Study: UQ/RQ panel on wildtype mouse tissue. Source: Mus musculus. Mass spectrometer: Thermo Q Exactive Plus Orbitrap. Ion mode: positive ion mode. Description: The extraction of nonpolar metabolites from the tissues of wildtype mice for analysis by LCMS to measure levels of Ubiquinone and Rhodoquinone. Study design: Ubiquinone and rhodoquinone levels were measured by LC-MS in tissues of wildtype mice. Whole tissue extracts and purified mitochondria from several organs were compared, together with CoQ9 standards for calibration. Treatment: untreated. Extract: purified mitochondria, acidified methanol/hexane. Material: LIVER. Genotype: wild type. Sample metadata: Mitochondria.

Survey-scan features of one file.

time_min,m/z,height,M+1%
0.44,907.614,6.4e4,-
0.45,830.520,6.2e4,-
0.46,788.617,6.1e4,-
0.47,653.542,9.5e4,34
0.47,840.542,8.7e4,66
0.47,814.534,4.8e5,44
0.47,792.310,6.1e4,-
0.47,780.554,4.3e5,50
0.47,834.603,4.2e5,51
0.47,804.553,4.1e5,51
0.47,786.603,2.0e5,33
0.47,757.559,8.4e4,-
0.47,792.859,7.0e4,45
0.47,822.609,6.7e4,45
0.47,792.553,1.0e7,50
0.47,758.569,3.1e6,47
0.47,782.569,2.6e6,50
0.47,806.568,2.2e6,50
0.47,808.588,1.2e6,44
0.47,732.553,5.6e5,45
0.47,832.585,4.8e5,54
0.47,828.550,1.6e5,51
0.47,854.570,1.4e5,57
0.47,788.636,9.0e4,38
0.47,773.591,8.2e4,-
0.47,738.540,7.4e4,41
0.47,954.782,6.8e4,55
0.48,718.538,7.4e5,43
0.48,810.602,5.1e5,39
0.48,818.570,5.0e5,54
0.48,928.773,1.3e5,63
0.48,830.564,1.0e5,-
0.48,792.248,7.7e4,-
0.48,872.710,6.5e4,50
0.48,768.554,7.0e6,47
0.48,651.533,5.4e5,50
0.48,608.388,6.3e4,-
0.48,791.541,2.4e5,-
0.49,903.588,6.7e4,-
0.64,764.524,2.5e5,-
0.64,716.524,1.9e5,-
0.64,651.533,2.5e5,47
0.65,766.538,4.2e5,47
0.65,765.526,1.2e5,-
0.65,792.553,4.3e6,50
0.65,742.538,5.0e5,-
0.65,740.523,1.9e5,46
0.65,754.538,1.1e5,-
0.65,717.528,1.0e5,-
0.65,724.529,6.4e4,52
0.65,752.557,6.1e4,-
0.65,726.542,6.1e4,-
0.65,818.572,2.3e5,60
0.66,750.542,1.1e5,-
0.67,743.542,2.3e5,-
0.73,902.580,1.4e5,-
0.73,878.581,6.9e4,-
0.74,904.590,1.4e6,55
0.74,926.517,7.0e4,-
0.74,876.557,1.1e5,51
0.74,903.588,7.8e4,-
0.76,830.509,8.5e4,-
0.88,796.580,2.0e5,43
0.89,751.514,3.4e5,63
0.89,773.483,1.7e5,52
0.92,708.498,1.1e5,-
0.96,620.437,1.3e5,37
0.99,830.557,6.7e4,-
1.00,719.541,3.8e5,-
1.02,868.477,7.4e4,-
1.06,644.494,7.9e4,37
1.07,769.447,7.3e4,-
1.08,720.546,1.1e5,-
1.08,835.621,6.9e4,-
1.09,600.465,6.8e4,-
1.09,718.538,8.4e5,-
1.11,768.847,8.2e4,-
1.16,768.554,1.2e7,-
1.18,769.557,5.7e6,-
1.33,768.265,1.0e5,-
1.34,768.324,1.0e5,-
1.34,858.510,6.2e4,-
1.39,790.535,6.7e5,-
1.40,858.515,6.1e4,-
1.41,791.539,3.5e5,-
1.43,672.525,9.4e4,41
1.55,769.446,7.2e4,-
1.61,730.558,9.2e4,43
1.63,769.445,6.9e4,-
1.69,686.543,8.0e4,-
1.74,852.505,9.7e4,-
1.75,642.514,9.5e4,41
1.93,795.570,2.4e5,-
1.98,604.536,7.9e4,-
2.06,777.560,8.0e4,-
2.10,603.532,1.7e5,-
2.10,776.558,1.5e5,-
2.12,745.557,8.0e5,-
2.17,809.604,1.7e5,-
2.19,835.622,6.3e4,-
2.25,744.554,1.7e6,-
2.37,809.606,1.3e5,-
2.43,907.619,7.2e4,-
2.44,809.582,1.2e5,-
2.61,805.557,9.5e4,-
2.61,835.619,8.1e4,-
2.62,804.552,2.0e5,-
2.62,832.585,1.9e5,45
2.62,780.552,1.1e6,48
2.62,830.569,2.7e5,51
2.62,809.603,2.1e5,-
2.62,802.537,1.1e5,49
2.62,619.499,7.1e4,-
2.63,828.551,1.6e5,53
2.84,802.537,7.0e4,-
3.00,809.606,1.0e5,-
3.12,809.581,1.0e5,-
3.17,809.606,1.1e5,-
3.88,630.552,1.3e5,-
3.88,890.589,6.7e4,35
3.92,780.553,1.5e6,47
3.92,828.550,1.1e6,52
3.92,756.554,8.5e5,46
3.92,804.552,3.4e5,50
3.92,734.569,1.7e5,40
3.92,856.583,1.3e5,54
3.92,802.535,1.1e5,56
3.92,854.570,1.1e5,46
3.93,758.570,4.9e6,46
3.93,784.585,2.4e6,46
3.93,760.583,2.0e6,39
3.93,809.589,5.6e5,-
3.93,818.581,8.7e4,53
3.93,844.519,7.3e4,-
3.93,840.536,7.0e4,59
3.94,629.546,3.3e5,-
3.94,778.570,2.2e5,-
3.94,789.629,6.3e4,-
3.95,903.586,6.4e4,-
3.97,836.536,4.1e5,55
3.98,770.567,1.7e6,-
3.98,752.560,3.4e5,-
3.98,772.579,3.1e5,-
3.98,746.566,2.9e5,32
3.98,732.554,2.5e5,49
3.98,777.564,6.1e4,-
3.99,782.569,2.7e6,49
3.99,810.603,9.3e5,48
3.99,786.598,6.2e5,37
3.99,762.489,4.4e5,52
3.99,764.520,2.1e5,44
3.99,788.621,1.7e5,-
3.99,754.566,1.3e5,38
3.99,728.561,9.9e4,-
3.99,872.715,7.7e4,56
4.01,806.569,8.5e6,51
4.01,771.572,7.1e5,-
4.01,779.574,1.1e5,-
4.01,773.584,9.0e4,58
4.01,954.789,8.8e4,63
4.01,900.743,7.9e4,59
4.02,834.601,9.3e5,48
4.02,832.584,9.2e5,53
4.02,796.585,2.5e5,44
4.02,813.531,1.7e5,-
4.02,753.564,1.6e5,-
4.02,929.774,1.3e5,32
4.02,820.591,1.1e5,51
4.03,798.604,7.1e4,-
4.03,702.539,7.0e4,-
4.05,738.506,4.6e5,43
4.05,928.773,2.0e5,-
4.05,902.755,7.7e4,56
4.06,730.568,8.9e4,-
4.06,814.512,7.3e4,-
4.08,714.510,6.8e4,54
4.09,628.196,1.4e6,60
4.09,678.481,1.1e5,44
4.09,634.452,1.1e5,-
4.09,810.112,6.6e4,-
4.09,789.505,6.0e4,-
4.10,722.510,1.1e5,44
4.10,600.471,7.2e4,-
4.11,644.501,9.4e4,44
4.11,610.623,9.0e4,-
4.11,658.506,7.3e4,-
4.12,664.455,2.0e5,33
4.12,716.541,1.1e5,45
4.12,648.389,7.6e4,-
4.13,688.515,9.6e4,50
4.13,838.642,8.3e4,-
4.13,614.481,7.8e4,-
4.13,906.560,7.4e4,-
4.15,672.523,1.5e5,50
4.15,686.544,8.7e4,-
4.16,628.499,1.2e5,-
4.16,700.551,7.2e4,-
4.16,635.477,7.1e4,-
4.19,642.511,1.1e5,-
4.19,648.482,1.0e5,-
4.19,735.551,1.0e5,73
4.19,606.472,7.3e4,50
4.19,751.562,6.5e4,74
4.20,612.505,7.7e4,38
4.20,678.003,7.4e4,28
4.20,681.484,7.3e4,-
4.20,751.574,6.1e4,-
4.21,641.367,1.5e5,-
4.21,620.436,1.2e5,-
4.21,729.419,9.3e4,-
4.21,693.543,6.2e4,-
4.22,856.520,1.3e5,54
4.22,685.387,1.1e5,-
4.22,764.559,1.1e5,68
4.22,619.457,9.4e4,57
4.22,834.578,7.3e4,74
4.23,632.395,6.0e5,-
4.23,615.369,4.4e5,43
4.23,660.420,2.5e5,-
4.23,934.569,1.4e5,65
4.23,680.477,1.4e5,-
4.23,706.521,1.2e5,66
4.23,677.504,1.2e5,-
4.23,736.542,8.9e4,-
4.23,794.087,6.9e4,28
4.23,648.983,6.3e4,-
4.24,702.215,1.4e6,66
4.24,607.390,2.1e5,35
4.24,603.451,1.5e5,46
4.24,691.534,1.3e5,-
4.24,603.966,1.1e5,23
4.24,674.517,7.3e4,59
4.24,822.606,6.9e4,79
4.28,661.509,2.6e5,75
4.28,962.632,1.9e5,66
4.28,656.511,1.2e5,58
4.29,632.485,2.3e5,74
4.29,684.554,6.1e4,-
4.32,710.484,1.9e5,49
4.32,638.464,7.6e4,-
4.32,934.614,6.7e4,-
4.33,690.527,2.9e5,73
4.33,647.419,1.6e5,-
4.33,638.563,6.2e4,-
4.34,695.444,4.7e5,-
4.34,712.469,3.9e5,-
4.34,719.548,2.9e5,84
4.34,740.498,2.8e5,-
4.34,685.401,1.2e5,-
4.34,893.710,7.8e4,-
4.35,748.568,2.6e5,85
4.36,679.450,3.0e6,48
4.36,776.234,1.2e6,75
4.36,724.506,8.5e5,49
4.36,777.590,2.1e5,100
4.36,752.524,1.3e5,-
4.36,730.555,6.9e4,60
4.37,806.593,2.4e5,55
4.37,807.112,1.6e5,24
4.37,612.611,1.0e5,46
4.37,634.445,6.3e4,-
4.38,835.631,1.4e5,89
4.38,864.650,9.4e4,86
4.39,638.495,4.5e5,40
4.39,666.523,1.2e5,-
4.41,643.446,1.2e5,46
4.41,893.693,9.3e4,67
4.43,627.420,1.1e5,-
4.43,727.481,9.4e4,-
4.43,614.624,7.4e4,-
4.44,647.423,1.8e6,-
4.44,703.409,2.2e5,39
4.44,622.465,1.7e5,-
4.44,623.386,1.3e5,39
4.45,649.404,1.1e6,41
4.45,694.460,3.3e5,50
4.45,671.382,1.5e5,-
4.45,722.498,1.4e5,48
4.46,666.426,1.1e5,35
4.46,610.355,8.3e4,-
4.49,850.252,7.5e5,77
4.49,632.532,1.3e5,-
4.49,624.590,1.1e5,43
4.49,680.611,9.1e4,54
4.49,620.533,7.9e4,-
4.49,864.712,6.6e4,-
4.49,874.619,6.1e4,60
4.50,888.639,4.5e5,56
4.50,860.605,1.8e5,71
4.50,816.625,1.4e5,61
4.50,798.651,1.3e5,70
4.50,893.594,1.1e5,-
4.50,721.454,1.1e5,-
4.50,794.690,7.8e4,-
4.50,711.570,6.3e4,-
4.51,740.499,2.3e5,-
4.51,712.469,1.9e5,-
4.51,672.543,1.4e5,49
4.51,766.524,1.1e5,48
4.51,803.601,9.9e4,-
4.51,804.613,9.8e4,-
4.51,677.493,8.7e4,-
4.51,821.564,7.0e4,-
4.52,658.542,5.0e6,48
4.52,641.515,2.4e6,-
4.52,684.557,2.1e6,51
4.52,667.529,8.3e5,45
4.52,689.510,8.2e5,46
4.52,830.637,7.5e5,57
4.52,679.467,6.4e5,-
4.52,608.527,5.7e5,43
4.52,835.589,4.8e5,61
4.52,768.539,4.0e5,50
4.52,665.507,3.0e5,39
4.52,613.481,2.5e5,53
4.52,784.672,2.3e5,68
4.52,766.658,1.9e5,-
4.52,784.572,1.7e5,-
4.52,601.521,1.6e5,46
4.52,792.685,1.3e5,-
4.52,749.517,1.1e5,-
4.52,717.425,1.0e5,37
4.52,810.584,9.7e4,-
4.52,699.583,8.7e4,-
4.52,788.619,8.5e4,-
4.52,730.562,8.3e4,-
4.52,629.555,7.3e4,-
4.52,928.757,7.0e4,-
4.53,806.558,9.9e5,52
4.53,617.515,9.8e5,43
4.53,634.543,9.5e5,45
4.53,758.572,5.9e5,53
4.53,643.530,4.8e5,-
4.53,744.561,3.4e5,52
4.53,639.497,3.2e5,47
4.53,782.563,3.2e5,59
4.53,603.532,2.7e5,41
4.53,760.582,2.6e5,48
4.53,784.584,2.2e5,52
4.53,895.724,2.2e5,66
4.53,810.688,1.7e5,68
4.53,770.571,1.5e5,-
4.53,921.739,1.5e5,-
4.53,615.583,1.4e5,48
4.53,897.740,1.4e5,-
4.53,869.706,1.3e5,64
4.53,920.730,1.2e5,-
4.53,894.726,1.2e5,-
4.53,917.698,1.1e5,-
4.53,922.754,1.1e5,84
4.53,757.624,1.1e5,-
4.53,809.566,1.1e5,-
4.53,857.660,1.0e5,77
4.53,867.702,1.0e5,69
4.53,856.650,1.0e5,-
4.53,911.718,9.5e4,66
4.53,959.792,9.1e4,-
4.53,767.672,8.6e4,-
4.53,909.707,8.5e4,-
4.53,915.705,8.2e4,-
4.53,891.684,7.9e4,-
4.53,943.715,7.8e4,66
4.53,874.776,7.3e4,-
4.53,910.725,7.1e4,-
4.53,843.671,7.0e4,-
4.53,777.553,6.9e4,-
4.53,883.678,6.9e4,-
4.53,885.692,6.8e4,-
4.53,935.716,6.8e4,-
4.53,872.750,6.8e4,63
4.53,682.469,6.2e4,-
4.53,815.674,6.2e4,-
4.53,942.711,6.1e4,-
4.54,607.393,1.1e6,41
4.54,700.575,4.2e5,60
4.54,652.450,3.8e5,41
4.54,714.594,2.5e5,64
4.54,937.816,1.6e5,63
4.54,812.510,1.2e5,36
4.54,898.773,1.1e5,-
4.54,736.531,1.1e5,-
4.54,936.749,9.1e4,-
4.54,802.606,8.4e4,-
4.54,871.715,7.4e4,-
4.54,876.791,7.2e4,-
4.54,776.558,6.4e4,-
4.54,900.785,6.2e4,-
4.54,852.723,6.2e4,72
4.55,772.596,1.9e5,59
4.55,712.585,1.5e5,64
4.55,818.630,1.4e5,51
4.55,844.652,1.3e5,69
4.55,752.677,6.9e4,-
4.55,750.654,6.6e4,-
4.55,717.549,6.1e4,-
4.55,808.701,6.1e4,-
4.56,786.607,1.6e5,64
4.56,624.607,1.1e5,-
4.56,728.604,1.0e5,72
4.56,866.727,6.4e4,-
